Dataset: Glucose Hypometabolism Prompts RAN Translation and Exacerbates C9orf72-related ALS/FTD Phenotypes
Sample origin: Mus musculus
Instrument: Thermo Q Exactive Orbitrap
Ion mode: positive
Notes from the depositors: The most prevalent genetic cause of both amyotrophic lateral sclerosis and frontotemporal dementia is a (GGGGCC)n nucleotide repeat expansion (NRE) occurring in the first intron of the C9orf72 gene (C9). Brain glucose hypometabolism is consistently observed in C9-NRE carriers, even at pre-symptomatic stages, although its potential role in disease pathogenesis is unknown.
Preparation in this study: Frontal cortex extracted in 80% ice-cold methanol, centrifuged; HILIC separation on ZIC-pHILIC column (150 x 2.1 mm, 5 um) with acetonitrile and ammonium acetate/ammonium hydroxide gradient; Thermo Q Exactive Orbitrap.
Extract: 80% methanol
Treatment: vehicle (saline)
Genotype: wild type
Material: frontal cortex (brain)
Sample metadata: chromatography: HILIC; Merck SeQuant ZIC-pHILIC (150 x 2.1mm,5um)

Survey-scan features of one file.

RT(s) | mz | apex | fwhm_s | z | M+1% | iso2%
127 | 278.159 | 1.2e5 | 12 | - | - | -
127 | 187.096 | 8.0e4 | 12 | - | - | -
127 | 252.180 | 7.6e4 | 8 | - | - | -
127 | 183.077 | 7.2e4 | 9 | - | - | -
127 | 285.145 | 6.6e4 | 12 | - | - | -
127 | 204.122 | 4.8e4 | 9 | - | - | -
127 | 347.181 | 4.5e4 | 9 | - | - | -
127 | 302.195 | 4.4e4 | 10 | - | - | -
127 | 340.232 | 3.6e4 | 12 | - | - | -
127 | 178.158 | 3.2e4 | 9 | - | - | -
127 | 259.152 | 3.0e4 | 13 | - | - | -
127 | 274.200 | 2.7e4 | 18 | - | - | -
127 | 269.173 | 2.6e4 | 13 | - | - | -
129 | 212.143 | 3.6e5 | 14 | 1 | 21 | -
129 | 224.185 | 2.8e5 | 10 | - | - | -
129 | 228.195 | 2.3e5 | 25 | 1 | 17 | -
129 | 266.195 | 1.8e5 | 13 | - | - | -
129 | 383.262 | 1.2e5 | 14 | 1 | 25 | -
129 | 455.187 | 8.6e4 | 7 | - | - | -
129 | 255.061 | 8.5e4 | 10 | - | - | -
129 | 296.242 | 5.4e4 | 18 | - | - | -
129 | 260.148 | 4.3e4 | 18 | - | - | -
129 | 286.273 | 4.1e4 | 25 | - | - | -
129 | 280.174 | 4.1e4 | 8 | - | - | -
129 | 231.158 | 4.0e4 | 8 | - | - | -
129 | 294.190 | 4.0e4 | 12 | - | - | -
129 | 220.169 | 3.7e4 | 18 | - | - | -
129 | 268.190 | 3.3e4 | 13 | - | - | -
129 | 272.148 | 2.7e4 | 12 | - | - | -
129 | 260.185 | 2.5e4 | 14 | - | - | -
130 | 236.148 | 3.6e5 | 8 | - | - | -
130 | 249.169 | 2.4e5 | 13 | - | - | -
130 | 219.122 | 2.2e5 | 8 | - | - | -
130 | 173.080 | 2.1e5 | 12 | - | - | -
130 | 400.289 | 2.1e5 | 13 | 1 | 23 | -
130 | 332.295 | 2.0e5 | 20 | 1 | 22 | -
130 | 113.059 | 1.7e5 | 10 | - | - | -
130 | 332.314 | 1.6e5 | 24 | 1 | 32 | -
130 | 280.114 | 1.6e5 | 10 | - | - | -
130 | 214.179 | 1.3e5 | 25 | - | - | -
